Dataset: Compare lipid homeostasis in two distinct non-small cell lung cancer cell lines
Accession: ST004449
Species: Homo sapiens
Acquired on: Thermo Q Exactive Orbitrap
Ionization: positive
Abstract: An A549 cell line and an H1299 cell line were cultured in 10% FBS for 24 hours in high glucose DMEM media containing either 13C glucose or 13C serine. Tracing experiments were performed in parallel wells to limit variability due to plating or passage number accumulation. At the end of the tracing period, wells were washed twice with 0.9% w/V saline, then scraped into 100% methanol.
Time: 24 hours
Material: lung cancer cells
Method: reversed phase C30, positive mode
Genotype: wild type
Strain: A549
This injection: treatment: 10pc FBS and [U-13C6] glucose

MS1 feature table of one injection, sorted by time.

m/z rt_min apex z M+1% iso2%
602.931 1.79 5.3e5 - - -
567.741 1.79 5.3e5 3 90 -
640.794 1.79 5.2e5 - - -
347.204 1.79 5.1e5 - - -
871.616 1.79 5.0e5 2 88 -
665.656 1.79 4.8e5 - - -
849.603 1.79 4.7e5 2 86 -
717.615 1.79 4.7e5 - - -
442.302 1.79 4.5e5 - - -
937.655 1.79 4.4e5 2 87 -
261.131 1.79 4.3e5 - - -
295.211 1.79 4.2e5 - - -
827.592 1.79 4.2e5 - - -
398.275 1.79 4.2e5 - - -
915.642 1.79 4.1e5 2 140 -
383.204 1.79 4.0e5 - - -
909.136 1.79 3.9e5 - - -
572.419 1.79 3.9e5 - - -
348.326 1.79 3.8e5 - - -
303.178 1.79 3.8e5 - - -
593.307 1.79 3.7e5 - - -
456.317 1.79 3.7e5 - - -
333.188 1.79 3.6e5 - - -
507.369 1.79 3.6e5 - - -
227.212 1.79 3.6e5 - - -
952.669 1.79 3.6e5 - - -
381.311 1.79 3.6e5 - - -
352.257 1.79 3.4e5 - - -
968.672 1.79 3.4e5 - - -
500.343 1.79 3.4e5 - - -
346.310 1.79 3.4e5 - - -
478.348 1.79 3.4e5 - - -
780.531 1.79 3.2e5 - - -
412.291 1.79 3.1e5 - - -
811.704 1.79 3.0e5 - - -
405.246 1.79 2.9e5 - - -
361.221 1.81 1.3e6 1 15 -
645.466 1.81 9.6e5 - - -
747.535 1.81 9.5e5 2 67 -
370.280 1.81 7.7e5 - - -
696.501 1.81 7.4e5 2 83 -
674.487 1.81 6.9e5 2 61 -
707.607 1.81 6.4e5 - - -
725.523 1.81 6.1e5 2 84 -
798.570 1.81 5.8e5 2 89 -
403.233 1.81 5.3e5 - - -
397.306 1.81 5.2e5 - - -
594.433 1.82 4.5e5 - - -
754.544 1.82 4.1e5 2 101 -
214.180 1.84 1.1e6 - - -
428.322 1.84 7.9e5 - - -
530.390 1.84 7.3e5 1 30 -
250.178 1.84 6.4e5 - - -
683.657 1.84 6.0e5 - - -
703.509 1.84 4.4e5 2 71 -
623.454 1.84 4.3e5 2 69 -
565.412 1.84 4.0e5 - - -
512.301 1.84 4.0e5 - - -
543.398 1.84 3.9e5 - - -
309.227 1.84 3.6e5 - - -
745.657 1.84 3.3e5 - - -
292.175 1.84 2.6e5 - - -
784.065 1.84 2.5e5 - - -
329.159 1.84 2.3e5 - - -
320.207 1.84 2.0e5 - - -
387.180 1.85 8.7e5 1 23 -
486.364 1.85 6.5e5 - - -
588.433 1.85 5.2e5 - - -
231.093 1.85 4.7e5 - - -
690.501 1.85 4.7e5 - - -
652.475 1.85 3.9e5 2 95 -
326.254 1.85 3.7e5 - - -
601.440 1.85 3.1e5 2 61 -
681.997 1.85 2.8e5 - - -
215.128 1.85 2.5e5 - - -
418.244 1.85 2.4e5 - - -
301.075 1.85 2.2e5 - - -
245.194 1.85 2.1e5 - - -
759.673 1.85 2.0e5 - - -
426.306 1.85 2.0e5 - - -
760.665 1.87 4.8e5 1 49 -
630.461 1.87 3.1e5 - - -
310.236 1.87 2.9e5 - - -
392.264 1.87 2.8e5 - - -
732.529 1.87 2.7e5 - - -
704.516 1.87 2.7e5 - - -
346.090 1.87 2.6e5 - - -
517.256 1.87 2.3e5 - - -
521.384 1.87 2.1e5 - - -
237.083 1.88 7.1e5 - - -
384.295 1.88 6.7e5 - - -
442.337 1.88 6.6e5 - - -
354.285 1.88 5.1e5 - - -
211.169 1.88 4.5e5 - - -
255.243 1.88 4.2e5 - - -
340.269 1.88 3.7e5 - - -
289.248 1.88 3.6e5 - - -
646.475 1.88 3.3e5 - - -
259.238 1.88 2.1e5 - - -
269.172 1.89 8.3e5 - - -
293.109 1.89 8.0e5 1 21 -
313.198 1.89 6.7e5 - - -
544.406 1.89 4.8e5 1 28 -
558.422 1.89 2.8e5 - - -
470.333 1.89 2.6e5 - - -
270.243 1.89 2.5e5 - - -
398.311 1.91 5.0e5 1 22 -
602.449 1.91 3.3e5 1 31 -
389.177 1.92 3.7e5 - - -
283.188 1.92 2.5e5 - - -
300.217 1.92 2.4e5 - - -
376.218 1.92 2.4e5 - - -
273.254 1.94 6.6e5 - - -
500.379 1.94 4.2e5 1 33 -
473.122 1.94 2.1e5 - - -
254.211 1.95 4.0e5 - - -
352.182 1.95 2.0e5 - - -
412.327 1.97 2.8e5 - - -
337.105 1.98 1.4e6 1 20 -
453.369 1.98 3.1e5 - - -
550.270 1.98 2.3e5 - - -
353.078 1.98 2.0e5 - - -
332.149 1.99 5.2e5 1 19 -
327.214 1.99 5.0e5 - - -
574.317 1.99 2.4e5 - - -
375.200 1.99 2.0e5 - - -
382.316 2.01 2.1e5 - - -
417.282 2.02 3.0e5 - - -
540.332 2.03 6.1e5 - - -
762.533 2.03 2.1e5 - - -
456.353 2.04 3.3e5 - - -
371.240 2.05 8.4e5 - - -
256.227 2.05 3.1e5 - - -
385.256 2.06 9.7e5 - - -
431.298 2.07 6.3e5 1 20 -
341.230 2.07 4.6e5 1 20 -
541.336 2.08 2.2e5 - - -
506.348 2.09 2.7e5 - - -
709.494 2.09 2.0e5 - - -
466.259 2.10 2.0e5 - - -
445.314 2.11 2.4e5 - - -
752.515 2.11 2.2e5 - - -
327.078 2.11 2.7e5 1 23 -
372.136 2.12 3.5e5 1 24 -
301.285 2.12 2.6e5 - - -
448.291 2.13 9.7e5 1 24 -
708.488 2.14 3.1e5 - - -
322.238 2.16 4.4e5 - - -
665.468 2.17 2.7e5 - - -
350.232 2.17 1.9e5 - - -
343.295 2.20 1.2e6 1 19 -
298.347 2.20 7.9e5 - - -
664.463 2.20 4.6e5 - - -
230.248 2.20 3.8e5 1 17 -
240.232 2.20 2.0e5 - - -
374.196 2.20 8.2e5 - - -
343.154 2.20 5.7e5 1 21 -
365.278 2.20 2.9e5 - - -
620.437 2.22 4.9e5 1 49 -
402.227 2.23 3.3e5 - - -
281.172 2.27 2.4e5 - - -
576.411 2.27 4.6e5 1 38 11
489.340 2.28 6.6e5 - - -
443.298 2.28 3.0e5 - - -
476.327 2.29 4.0e5 - - -
447.293 2.30 2.4e5 - - -
325.198 2.31 4.5e5 - - -
399.251 2.31 3.2e5 1 24 -
358.201 2.31 3.3e5 1 24 -
532.385 2.33 3.5e5 1 40 -
268.175 2.37 2.1e5 - - -
267.172 2.39 1.3e6 - - -
488.359 2.40 2.7e5 - - -
326.378 2.44 2.3e5 1 25 -
279.159 2.47 4.2e5 1 16 -
324.217 2.49 4.9e5 - - -
364.342 2.78 3.6e5 - - -
371.327 2.85 2.3e5 - - -
408.369 2.86 4.8e5 1 25 5
452.395 2.92 3.5e5 1 25 -
502.294 3.34 2.0e5 - - -
289.323 3.40 9.1e5 - - -
307.334 3.41 1.2e6 1 20 -
654.333 4.51 3.9e5 1 39 -
668.349 4.51 2.2e5 1 39 -
683.367 4.56 8.2e5 1 23 -
637.306 4.56 3.6e5 - - -
360.363 4.68 5.8e5 1 26 -
448.364 4.83 3.0e5 - - -
522.356 5.10 6.0e5 1 28 6
362.317 5.54 2.4e5 - - -
346.295 5.54 8.0e5 - - -
374.326 5.55 2.4e5 1 25 -
259.190 5.59 3.7e5 - - -
354.337 7.96 2.5e5 - - -
399.395 8.07 2.0e5 - - -
228.196 9.23 4.5e5 1 14 -
244.191 9.24 2.0e5 1 18 -
430.364 9.25 4.5e5 - - -
417.369 9.25 3.3e5 1 26 -
